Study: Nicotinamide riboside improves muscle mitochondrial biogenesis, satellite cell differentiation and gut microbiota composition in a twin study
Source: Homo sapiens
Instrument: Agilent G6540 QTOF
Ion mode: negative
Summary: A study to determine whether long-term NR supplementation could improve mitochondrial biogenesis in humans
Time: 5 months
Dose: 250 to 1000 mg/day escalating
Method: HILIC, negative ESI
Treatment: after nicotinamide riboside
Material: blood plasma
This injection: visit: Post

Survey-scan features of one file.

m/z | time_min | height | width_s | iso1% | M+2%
400.994 | 8.92 | 8.8e2 | 12 | - | -
712.997 | 8.92 | 8.0e2 | 12 | - | -
350.988 | 8.93 | 8.1e2 | 10 | - | -
384.999 | 8.93 | 7.8e2 | 13 | - | -
300.993 | 8.94 | 1.0e3 | 8 | - | -
244.990 | 8.94 | 9.0e2 | 6 | - | -
230.988 | 8.94 | 8.5e2 | 4 | - | -
484.994 | 8.94 | 8.4e2 | 22 | - | -
490.996 | 8.95 | 9.5e2 | 31 | - | -
468.990 | 8.95 | 9.1e2 | 9 | - | -
376.992 | 8.95 | 8.7e2 | 8 | - | -
605.003 | 8.95 | 7.7e2 | 28 | - | -
412.995 | 8.96 | 8.4e2 | 15 | - | -
679.005 | 8.96 | 8.2e2 | 4 | - | -
466.998 | 8.96 | 8.1e2 | 37 | - | -
386.993 | 8.97 | 9.0e2 | 23 | - | -
434.995 | 8.97 | 8.3e2 | 26 | - | -
368.992 | 8.97 | 8.3e2 | 14 | - | -
344.989 | 8.97 | 8.1e2 | 7 | - | -
314.991 | 8.97 | 8.1e2 | 43 | - | -
560.994 | 8.97 | 7.8e2 | 7 | - | -
390.997 | 8.98 | 1.0e3 | 13 | - | -
488.999 | 8.98 | 7.8e2 | 4 | - | -
514.998 | 8.99 | 1.0e3 | 8 | - | -
268.987 | 8.99 | 9.5e2 | 33 | - | -
396.993 | 8.99 | 7.7e2 | 10 | - | -
523.000 | 9.01 | 1.1e3 | 18 | - | -
318.985 | 9.01 | 9.4e2 | 7 | - | -
450.993 | 9.01 | 9.1e2 | 24 | - | -
294.985 | 9.01 | 8.7e2 | 39 | - | -
612.991 | 9.01 | 8.0e2 | 5 | - | -
410.992 | 9.02 | 9.0e2 | 8 | - | -
372.998 | 9.03 | 9.2e2 | 9 | - | -
511.000 | 9.03 | 7.7e2 | 28 | - | -
500.998 | 9.05 | 8.1e2 | 9 | - | -
589.002 | 9.05 | 8.0e2 | 6 | - | -
314.991 | 9.06 | 8.3e2 | 18 | - | -
358.995 | 9.07 | 9.4e2 | 14 | - | -
130.992 | 9.07 | 8.8e2 | 9 | - | -
421.000 | 9.07 | 8.8e2 | 24 | - | -
480.993 | 9.07 | 8.4e2 | 4 | - | -
485.003 | 9.07 | 8.3e2 | 9 | - | -
438.995 | 9.07 | 8.0e2 | 28 | - | -
296.997 | 9.08 | 9.3e2 | 26 | - | -
228.991 | 9.11 | 1.0e3 | 6 | - | -
382.995 | 9.11 | 8.2e2 | 49 | - | -
376.988 | 9.12 | 7.9e2 | 9 | - | -
418.990 | 9.13 | 8.7e2 | 7 | - | -
669.000 | 9.13 | 8.4e2 | 12 | - | -
244.988 | 9.14 | 1.1e3 | 16 | - | -
458.986 | 9.14 | 8.8e2 | 6 | - | -
370.998 | 9.14 | 8.2e2 | 17 | - | -
408.990 | 9.15 | 1.0e3 | 7 | - | -
259.002 | 9.15 | 8.0e2 | 10 | - | -
294.986 | 9.16 | 8.4e2 | 5 | - | -
522.998 | 9.18 | 9.1e2 | 30 | - | -
470.994 | 9.19 | 8.6e2 | 13 | - | -
536.999 | 9.19 | 8.0e2 | 18 | - | -
341.001 | 9.20 | 1.0e3 | 7 | - | -
498.995 | 9.20 | 7.7e2 | 17 | - | -
390.998 | 9.21 | 8.8e2 | 16 | - | -
456.993 | 9.22 | 8.1e2 | 21 | - | -
455.000 | 9.22 | 7.7e2 | 12 | - | -
356.990 | 9.23 | 1.2e3 | 2 | - | -
540.986 | 9.23 | 9.4e2 | 4 | - | -
452.996 | 9.23 | 8.8e2 | 31 | - | -
584.994 | 9.23 | 7.7e2 | 18 | - | -
569.000 | 9.24 | 7.8e2 | 18 | - | -
504.999 | 9.24 | 7.7e2 | 13 | - | -
550.997 | 9.25 | 8.7e2 | 17 | - | -
619.000 | 9.26 | 8.4e2 | 56 | - | -
472.999 | 9.26 | 8.2e2 | 17 | - | -
538.998 | 9.27 | 9.0e2 | 7 | - | -
250.995 | 9.27 | 8.5e2 | 35 | - | -
540.995 | 9.27 | 7.8e2 | 49 | - | -
268.986 | 9.28 | 9.4e2 | 15 | - | -
548.997 | 9.28 | 9.2e2 | 48 | - | -
342.986 | 9.29 | 8.5e2 | 7 | - | -
336.994 | 9.30 | 8.2e2 | 6 | - | -
474.997 | 9.30 | 7.9e2 | 9 | - | -
300.992 | 9.30 | 7.7e2 | 15 | - | -
374.991 | 9.31 | 1.1e3 | 32 | - | -
376.988 | 9.31 | 9.6e2 | 9 | - | -
174.956 | 9.31 | 7.9e2 | 25 | - | -
186.104 | 9.32 | 8.6e2 | 13 | - | -
463.000 | 9.32 | 8.1e2 | 15 | - | -
436.999 | 9.32 | 8.1e2 | 10 | - | -
350.992 | 9.33 | 1.1e3 | 12 | - | -
418.997 | 9.33 | 8.4e2 | 21 | - | -
348.993 | 9.34 | 8.7e2 | 12 | - | -
358.996 | 9.35 | 1.0e3 | 20 | - | -
528.990 | 9.35 | 8.2e2 | 9 | - | -
380.999 | 9.35 | 8.2e2 | 10 | - | -
489.000 | 9.36 | 8.8e2 | 16 | - | -
424.992 | 9.36 | 8.7e2 | 18 | - | -
460.993 | 9.36 | 7.9e2 | 10 | - | -
422.998 | 9.36 | 7.7e2 | 33 | - | -
226.995 | 9.37 | 8.1e2 | 10 | - | -
324.993 | 9.38 | 9.8e2 | 37 | - | -
454.993 | 9.38 | 8.5e2 | 12 | - | -
554.999 | 9.38 | 7.9e2 | 28 | - | -
384.991 | 9.38 | 7.8e2 | 4 | - | -
372.993 | 9.39 | 8.5e2 | 21 | - | -
346.993 | 9.39 | 8.4e2 | 5 | - | -
400.994 | 9.39 | 8.2e2 | 21 | - | -
468.992 | 9.41 | 1.0e3 | 9 | - | -
430.993 | 9.41 | 7.9e2 | 12 | - | -
394.992 | 9.41 | 7.7e2 | 13 | - | -
458.993 | 9.43 | 8.8e2 | 29 | - | -
240.991 | 9.43 | 8.2e2 | 13 | - | -
647.000 | 9.44 | 1.0e3 | 23 | - | -
300.995 | 9.45 | 8.5e2 | 4 | - | -
268.987 | 9.45 | 8.5e2 | 19 | - | -
304.993 | 9.46 | 8.4e2 | 6 | - | -
390.997 | 9.46 | 8.4e2 | 4 | - | -
487.001 | 9.48 | 1.0e3 | 12 | - | -
218.989 | 9.49 | 8.0e2 | 10 | - | -
513.008 | 9.50 | 8.1e2 | 5 | - | -
336.991 | 9.51 | 8.4e2 | 12 | - | -
386.992 | 9.51 | 7.9e2 | 12 | - | -
341.001 | 9.54 | 1.2e3 | 12 | - | -
408.994 | 9.54 | 9.8e2 | 51 | - | -
508.990 | 9.54 | 7.9e2 | 11 | - | -
527.001 | 9.56 | 8.9e2 | 7 | - | -
314.994 | 9.57 | 7.9e2 | 7 | - | -
390.998 | 9.58 | 9.8e2 | 27 | - | -
424.997 | 9.59 | 9.8e2 | 4 | - | -
376.988 | 9.59 | 8.3e2 | 15 | - | -
378.997 | 9.61 | 8.5e2 | 12 | - | -
324.992 | 9.62 | 9.0e2 | 18 | - | -
286.994 | 9.62 | 8.6e2 | 9 | - | -
344.983 | 9.63 | 1.0e3 | 6 | - | -
665.001 | 9.63 | 7.7e2 | 16 | - | -
344.994 | 9.64 | 8.0e2 | 4 | - | -
504.998 | 9.64 | 7.9e2 | 34 | - | -
318.986 | 9.65 | 9.3e2 | 11 | - | -
454.995 | 9.65 | 8.6e2 | 9 | - | -
500.997 | 9.65 | 7.7e2 | 10 | - | -
534.994 | 9.66 | 8.4e2 | 9 | - | -
472.995 | 9.66 | 8.0e2 | 20 | - | -
484.995 | 9.66 | 7.7e2 | 12 | - | -
368.990 | 9.67 | 8.3e2 | 8 | - | -
350.994 | 9.67 | 8.3e2 | 9 | - | -
500.993 | 9.69 | 8.7e2 | 6 | - | -
604.999 | 9.69 | 8.2e2 | 41 | - | -
306.999 | 9.71 | 1.0e3 | 2 | - | -
300.992 | 9.71 | 9.1e2 | 15 | - | -
388.995 | 9.71 | 7.7e2 | 11 | - | -
438.999 | 9.72 | 7.9e2 | 23 | - | -
406.995 | 9.75 | 8.3e2 | 22 | - | -
352.992 | 9.76 | 7.9e2 | 6 | - | -
628.999 | 9.77 | 8.7e2 | 23 | - | -
333.000 | 9.78 | 1.0e3 | 7 | - | -
376.992 | 9.78 | 8.2e2 | 7 | - | -
344.993 | 9.78 | 7.9e2 | 4 | - | -
326.990 | 9.79 | 9.5e2 | 15 | - | -
350.990 | 9.79 | 8.5e2 | 18 | - | -
468.995 | 9.79 | 7.8e2 | 15 | - | -
396.988 | 9.79 | 7.7e2 | 12 | - | -
763.008 | 9.80 | 7.6e2 | 11 | - | -
374.992 | 9.81 | 9.6e2 | 15 | - | -
492.996 | 9.81 | 7.8e2 | 6 | - | -
472.994 | 9.83 | 9.4e2 | 10 | - | -
424.992 | 9.83 | 8.6e2 | 45 | - | -
540.997 | 9.83 | 8.2e2 | 7 | - | -
488.997 | 9.83 | 8.0e2 | 30 | - | -
384.995 | 9.84 | 8.2e2 | 21 | - | -
532.999 | 9.84 | 8.1e2 | 18 | - | -
314.990 | 9.85 | 9.1e2 | 20 | - | -
537.000 | 9.85 | 8.0e2 | 21 | - | -
587.003 | 9.85 | 7.8e2 | 26 | - | -
362.991 | 9.86 | 9.3e2 | 9 | - | -
516.995 | 9.86 | 8.5e2 | 6 | - | -
356.996 | 9.88 | 9.8e2 | 64 | - | -
318.986 | 9.88 | 8.9e2 | 3 | - | -
555.002 | 9.88 | 8.8e2 | 7 | - | -
458.995 | 9.88 | 8.5e2 | 8 | - | -
522.995 | 9.88 | 8.4e2 | 8 | - | -
440.996 | 9.91 | 8.2e2 | 9 | - | -
344.982 | 9.91 | 8.0e2 | 5 | - | -
516.996 | 9.92 | 8.8e2 | 10 | - | -
641.005 | 9.92 | 7.9e2 | 10 | - | -
614.995 | 9.95 | 7.9e2 | 4 | - | -
663.002 | 9.95 | 7.7e2 | 21 | - | -
296.996 | 9.95 | 7.7e2 | 10 | - | -
486.997 | 9.97 | 8.2e2 | 12 | - | -
526.992 | 9.97 | 7.9e2 | 4 | - | -
715.003 | 9.97 | 7.7e2 | 4 | - | -
454.997 | 9.98 | 7.7e2 | 2 | - | -
372.998 | 9.99 | 8.3e2 | 13 | - | -
324.994 | 10.00 | 1.0e3 | 24 | - | -
408.991 | 10.01 | 9.9e2 | 17 | - | -
440.990 | 10.01 | 8.0e2 | 5 | - | -
394.992 | 10.01 | 7.8e2 | 12 | - | -
428.991 | 10.01 | 7.7e2 | 2 | - | -
284.999 | 10.02 | 7.9e2 | 8 | - | -
701.014 | 10.02 | 7.6e2 | 4 | - | -
426.985 | 10.03 | 1.1e3 | 4 | - | -
368.993 | 10.03 | 8.3e2 | 15 | - | -
318.988 | 10.03 | 7.7e2 | 13 | - | -
